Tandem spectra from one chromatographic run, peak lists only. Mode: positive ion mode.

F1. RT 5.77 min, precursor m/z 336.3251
150.124:7.4, 194.124:5.7, 195.131:11.1, 224.175:80.2, 225.179:9.0, 336.325:100.0

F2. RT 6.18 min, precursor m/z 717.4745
117.089:0.5, 131.090:0.6, 171.139:1.2, 227.197:0.6, 275.113:2.4, 311.290:1.2, 312.300:1.9, 319.136:1.7, 363.158:0.7, 407.187:1.2, 433.199:1.5, 464.281:0.6, 497.341:0.9, 541.381:0.7, 545.328:1.0, 659.473:2.1, 715.458:7.3, 717.477:100.0

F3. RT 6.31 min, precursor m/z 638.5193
89.059:5.6, 133.086:4.1, 177.114:5.2, 311.294:100.0, 312.296:19.3, 593.465:10.4, 638.522:96.5

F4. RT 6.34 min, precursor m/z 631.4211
171.139:6.1, 199.170:8.5, 227.199:5.4, 629.424:100.0, 631.421:36.9

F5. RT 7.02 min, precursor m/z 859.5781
79.057:0.6, 128.066:0.5, 137.110:0.6, 211.148:0.5, 227.200:7.3, 228.204:3.5, 457.279:0.9, 501.303:1.0, 545.331:0.7, 633.370:0.7, 633.412:0.5, 659.393:0.8, 855.621:3.8, 855.681:1.4, 856.626:1.7, 857.599:1.4, 859.577:100.0

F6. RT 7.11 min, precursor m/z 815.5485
95.084:0.7, 117.090:0.7, 175.138:0.6, 227.200:6.1, 228.204:3.7, 255.232:0.9, 319.135:0.8, 407.182:0.7, 425.288:0.5, 453.451:1.0, 501.308:0.9, 531.351:0.6, 545.334:0.7, 561.326:0.8, 589.356:8.4, 590.360:2.9, 591.361:0.8, 615.365:1.0, 811.597:3.1, 812.597:1.9, 813.584:1.4, 815.549:100.0

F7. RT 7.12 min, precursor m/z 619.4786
171.137:98.4, 172.142:8.1, 199.170:34.8, 227.200:29.6, 255.232:100.0, 256.236:21.7

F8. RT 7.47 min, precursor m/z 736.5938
81.069:1.8, 117.092:3.8, 143.106:4.6, 171.138:1.8, 173.155:2.1, 175.134:3.5, 199.166:3.2, 227.200:36.6, 228.203:3.6, 255.232:3.3, 283.265:2.6, 311.296:5.5, 312.297:2.3, 733.505:2.8, 736.597:100.0

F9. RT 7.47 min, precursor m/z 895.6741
199.169:57.6, 200.173:8.9, 227.200:99.8, 228.203:13.4, 255.232:100.0, 256.235:19.6, 283.263:68.3, 284.266:11.0

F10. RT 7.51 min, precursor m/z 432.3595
98.984:17.5, 135.079:4.7, 151.074:13.4, 152.084:14.4, 163.110:5.0, 164.083:36.0, 176.082:4.9, 189.092:12.2, 191.106:100.0, 192.112:10.2, 203.107:4.5, 414.344:4.6, 430.372:7.6, 432.358:40.9

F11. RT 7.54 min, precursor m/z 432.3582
81.072:7.3, 83.086:5.3, 87.893:5.6, 91.059:8.3, 95.088:5.1, 98.984:80.7, 125.057:6.2, 135.080:8.3, 150.070:5.4, 151.072:15.6, 152.087:13.6, 163.054:5.6, 163.109:8.5, 164.082:29.7, 166.062:8.1, 173.098:8.5, 175.109:5.6, 189.087:31.1, 189.159:5.1, 191.105:100.0, 192.111:21.9, 221.223:6.4, 233.148:5.7, 343.331:5.7, 413.394:5.3, 414.353:15.1, 415.353:5.9, 430.375:5.9

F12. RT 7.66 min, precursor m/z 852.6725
149.025:3.4, 171.137:67.0, 172.140:4.1, 227.201:29.2, 228.203:3.1, 255.232:24.6, 256.235:5.8, 311.294:66.3, 312.297:16.5, 852.677:100.0

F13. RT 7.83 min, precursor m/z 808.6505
171.138:2.1, 199.165:1.6, 227.200:12.0, 228.203:2.0, 255.231:17.6, 256.239:2.8, 283.265:4.8, 285.271:0.8, 311.296:3.8, 312.297:1.5, 804.546:1.1, 804.578:0.9, 808.651:100.0

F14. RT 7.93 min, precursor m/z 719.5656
227.200:95.8, 228.203:15.5, 255.231:100.0, 256.235:15.0

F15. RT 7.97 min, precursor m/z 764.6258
171.138:0.9, 199.170:1.1, 227.201:18.2, 228.201:2.0, 255.232:19.7, 256.236:1.9, 283.261:1.7, 311.294:2.0, 719.554:1.0, 764.626:100.0

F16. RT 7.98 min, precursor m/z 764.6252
85.062:0.8, 93.068:1.2, 131.075:0.9, 163.152:0.9, 171.142:1.1, 175.152:0.9, 177.165:0.8, 199.170:3.0, 205.188:0.8, 227.200:18.1, 228.199:2.0, 229.211:0.8, 255.232:18.8, 256.236:4.2, 283.266:5.5, 309.286:1.3, 311.295:4.6, 387.315:1.4, 414.296:1.4, 646.647:0.9, 761.514:1.1, 761.568:0.8, 762.383:0.9, 764.625:100.0

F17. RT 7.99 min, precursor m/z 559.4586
171.137:13.3, 199.169:12.5, 227.200:100.0, 228.203:10.9, 252.270:7.4, 255.232:12.8, 268.262:4.3, 270.277:11.7, 283.262:12.1, 520.510:5.5, 538.521:30.3, 539.524:11.6, 556.529:13.6, 557.528:7.3

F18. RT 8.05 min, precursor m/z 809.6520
98.987:0.7, 227.202:0.5, 283.263:4.0, 284.265:1.8, 311.293:3.4, 312.300:2.2, 805.718:0.7, 807.602:0.6, 809.650:100.0

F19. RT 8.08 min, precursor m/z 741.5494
103.040:1.8, 118.070:1.8, 121.105:1.9, 125.094:1.9, 148.039:2.0, 163.152:1.9, 193.147:2.0, 197.094:1.9, 227.201:5.9, 229.151:2.0, 283.259:2.5, 309.275:3.0, 311.294:8.0, 312.299:1.7, 343.339:2.2, 350.305:2.2, 371.372:2.0, 389.209:1.9, 427.389:1.9, 441.456:2.0, 447.331:2.3, 546.171:1.8, 713.071:1.8, 738.584:2.2, 738.676:2.1, 739.430:1.8, 739.541:2.8, 741.551:100.0

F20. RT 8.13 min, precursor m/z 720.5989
91.052:0.9, 117.094:1.0, 123.062:1.0, 124.123:1.2, 135.118:0.9, 144.110:1.0, 177.112:1.1, 191.095:0.9, 199.169:3.1, 215.173:2.2, 227.200:17.9, 228.207:2.2, 233.142:0.9, 255.233:14.3, 256.238:3.0, 257.242:1.1, 274.206:0.9, 283.263:1.9, 299.260:2.5, 309.282:1.5, 311.292:1.3, 346.185:1.1, 395.393:3.7, 396.387:1.5, 436.281:0.9, 497.270:1.1, 674.562:1.1, 720.601:100.0

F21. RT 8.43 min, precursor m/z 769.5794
227.201:2.1, 228.204:0.9, 255.234:1.2, 256.235:1.0, 283.264:1.4, 284.266:1.7, 765.627:0.7, 766.632:0.9, 769.581:100.0

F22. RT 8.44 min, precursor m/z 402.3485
121.064:2.8, 123.043:3.5, 136.051:11.7, 137.059:41.6, 138.066:14.8, 149.093:2.1, 150.068:3.6, 151.076:2.0, 163.074:2.8, 177.090:25.9, 178.098:2.8, 191.105:7.0, 192.112:1.9, 402.348:100.0

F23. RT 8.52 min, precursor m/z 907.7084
227.200:34.4, 228.203:4.6, 255.231:100.0, 256.235:15.0, 283.263:97.3, 284.266:17.9, 311.295:31.9, 312.298:6.5

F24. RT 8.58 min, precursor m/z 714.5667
119.083:16.5, 121.102:15.8, 145.102:21.8, 147.119:13.5, 149.136:10.5, 159.118:17.2, 161.130:10.1, 173.128:14.3, 201.164:14.7, 227.140:12.7, 227.202:32.3, 245.156:12.2, 255.228:21.7, 281.187:10.8, 283.265:36.2, 284.263:12.6, 309.257:44.7, 310.268:15.4, 337.251:41.0, 338.255:10.1, 355.265:60.4, 356.258:11.3, 412.288:19.9, 414.301:30.7, 430.294:100.0, 431.299:35.2, 432.305:9.9, 714.572:21.2

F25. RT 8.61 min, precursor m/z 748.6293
109.096:1.0, 227.201:21.8, 228.198:2.0, 228.232:0.9, 229.201:1.4, 255.233:12.2, 256.234:1.2, 258.155:0.9, 283.264:13.0, 284.268:2.4, 285.271:1.7, 309.281:10.8, 310.285:3.0, 311.294:1.7, 746.579:1.5, 746.618:2.1, 748.631:100.0

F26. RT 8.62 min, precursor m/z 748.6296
227.200:46.2, 228.205:3.9, 255.229:3.5, 283.264:18.2, 309.280:23.6, 310.282:6.9, 312.295:2.4, 746.617:7.4, 748.629:100.0

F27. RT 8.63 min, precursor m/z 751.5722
109.106:0.8, 227.201:5.0, 228.203:2.2, 236.236:0.6, 264.269:2.4, 283.263:2.1, 284.270:0.9, 309.282:1.2, 310.282:2.1, 311.298:0.8, 738.628:0.8, 747.607:0.7, 748.504:0.8, 748.631:14.9, 749.636:5.6, 751.569:100.0

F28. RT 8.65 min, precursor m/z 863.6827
227.200:39.4, 228.203:6.2, 255.231:100.0, 256.235:18.3, 283.263:92.5, 284.267:17.7, 311.294:35.7, 312.297:7.7

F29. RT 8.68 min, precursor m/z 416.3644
122.073:5.0, 123.080:7.8, 150.066:11.4, 151.075:100.0, 152.079:13.3, 177.090:9.3, 191.106:19.9, 416.365:88.6

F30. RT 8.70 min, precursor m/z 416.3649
123.080:6.6, 150.068:8.0, 151.075:67.9, 152.079:8.2, 177.091:7.3, 191.106:13.4, 205.123:4.4, 416.365:100.0

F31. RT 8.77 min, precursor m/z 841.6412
227.201:1.5, 255.232:4.3, 256.236:2.5, 283.264:4.1, 284.268:2.8, 311.295:1.2, 312.299:1.2, 837.687:2.9, 838.694:2.0, 839.688:0.7, 841.638:100.0

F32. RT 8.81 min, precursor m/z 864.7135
227.199:11.7, 228.203:1.4, 255.232:31.7, 256.235:8.5, 281.249:1.6, 283.267:3.6, 309.278:27.7, 310.280:3.0, 311.293:8.4, 860.605:1.4, 862.699:12.9, 864.715:100.0

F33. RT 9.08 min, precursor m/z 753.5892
227.201:0.6, 228.202:0.6, 255.230:0.8, 749.649:0.9, 750.581:0.5, 751.575:0.8, 751.637:0.7, 753.588:100.0

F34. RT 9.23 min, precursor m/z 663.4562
147.121:3.9, 215.038:4.3, 251.049:16.0, 252.055:7.2, 307.108:7.8, 327.077:34.1, 328.077:14.5, 329.092:6.6, 363.174:3.9, 383.142:54.2, 384.146:14.5, 439.205:90.7, 440.217:8.0, 495.265:67.4, 496.270:16.2, 497.281:8.4, 551.329:35.7, 552.333:7.8, 607.393:95.8, 608.394:31.1, 609.406:9.1, 610.408:5.4, 648.631:8.9, 649.627:5.7, 663.457:100.0

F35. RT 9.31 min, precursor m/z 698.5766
76.039:11.8, 133.100:8.5, 135.116:4.6, 149.133:6.8, 161.134:4.4, 163.147:7.1, 177.126:4.7, 201.164:4.5, 227.187:4.5, 252.168:4.2, 254.174:5.4, 283.261:9.0, 311.294:7.0, 323.273:18.4, 341.280:19.9, 342.291:4.7, 416.319:100.0, 417.322:14.4, 418.317:5.4, 695.551:10.7, 696.545:9.5

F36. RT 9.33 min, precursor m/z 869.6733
83.087:1.1, 145.099:1.2, 255.234:1.3, 264.273:0.7, 283.267:5.3, 284.265:6.1, 285.275:2.4, 309.279:2.4, 311.289:2.3, 312.295:2.2, 313.304:1.2, 485.230:0.8, 525.388:1.0, 566.362:0.9, 613.431:1.6, 614.419:1.6, 720.560:1.1, 770.467:0.7, 816.115:0.8, 855.108:0.8, 856.648:0.7, 863.216:0.9, 865.720:5.0, 866.091:0.6, 866.685:1.4, 866.748:1.3, 867.929:1.3, 869.672:100.0

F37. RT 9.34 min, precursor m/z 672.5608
76.040:9.7, 121.102:9.9, 129.074:4.7, 133.103:8.9, 135.121:8.4, 149.135:5.6, 177.125:10.6, 203.179:6.8, 213.169:7.9, 240.160:6.4, 241.200:7.2, 333.780:4.0, 341.284:26.2, 416.317:100.0, 417.020:5.2, 417.319:31.9, 669.648:4.4

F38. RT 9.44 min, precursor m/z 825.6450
283.264:3.7, 284.268:2.2, 569.400:0.6, 821.696:1.7, 822.689:0.6, 823.711:0.8, 825.644:100.0

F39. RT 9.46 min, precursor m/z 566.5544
252.268:5.9, 264.269:100.0, 265.272:16.6, 282.279:15.6, 283.270:4.1, 530.533:7.0, 548.538:41.4, 549.546:15.0

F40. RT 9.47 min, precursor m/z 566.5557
252.271:5.6, 264.269:100.0, 265.275:17.4, 282.282:11.6, 530.533:7.3, 548.542:41.0, 549.546:13.4, 550.550:6.4

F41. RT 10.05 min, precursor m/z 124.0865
83.062:23.5, 124.086:100.0

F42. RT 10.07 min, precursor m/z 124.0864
123.090:24.7, 123.962:3.1, 124.086:100.0, 124.254:1.5

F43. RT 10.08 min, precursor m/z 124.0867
83.058:2.5, 124.086:100.0

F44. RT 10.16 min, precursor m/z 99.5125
87.006:48.5, 89.001:12.9, 97.010:100.0, 99.515:57.7

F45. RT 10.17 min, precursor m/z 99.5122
87.005:30.9, 88.004:100.0, 88.047:5.2, 97.009:60.0, 98.008:22.6

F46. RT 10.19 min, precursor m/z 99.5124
87.004:52.6, 88.005:29.5, 96.009:26.3, 97.009:100.0

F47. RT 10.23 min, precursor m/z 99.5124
78.000:4.6, 87.004:47.1, 88.006:36.3, 88.024:5.4, 89.001:4.2, 96.008:43.5, 97.010:100.0

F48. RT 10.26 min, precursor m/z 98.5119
86.006:18.7, 86.040:9.4, 87.005:100.0, 92.947:5.3, 94.943:7.4, 96.009:89.7

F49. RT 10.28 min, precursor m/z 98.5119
87.006:97.5, 88.023:14.8, 95.011:19.1, 96.009:100.0, 97.008:15.9

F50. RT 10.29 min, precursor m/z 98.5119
86.005:32.6, 87.005:55.9, 90.947:17.1, 95.011:16.9, 95.032:11.8, 96.011:100.0, 96.096:16.6

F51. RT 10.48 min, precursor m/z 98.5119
74.954:8.7, 86.006:5.5, 87.005:100.0, 88.951:7.0, 96.009:30.7

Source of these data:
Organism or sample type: Homo sapiens
Acquired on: maXis
Preparation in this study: Fecal samples extracted with ethanol; C18 reversed-phase UPLC on a Bruker maXis Impact, positive-mode LC-MS/MS.
Study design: Fecal samples from American Gut Project participants, a subset chosen for high or low plant consumption.
Sample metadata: extract: ethanol; material: feces; method: C18 RP-UPLC, Bruker maXis Impact, positive mode
Dataset: AGP high/low plant consumption subset
Accession: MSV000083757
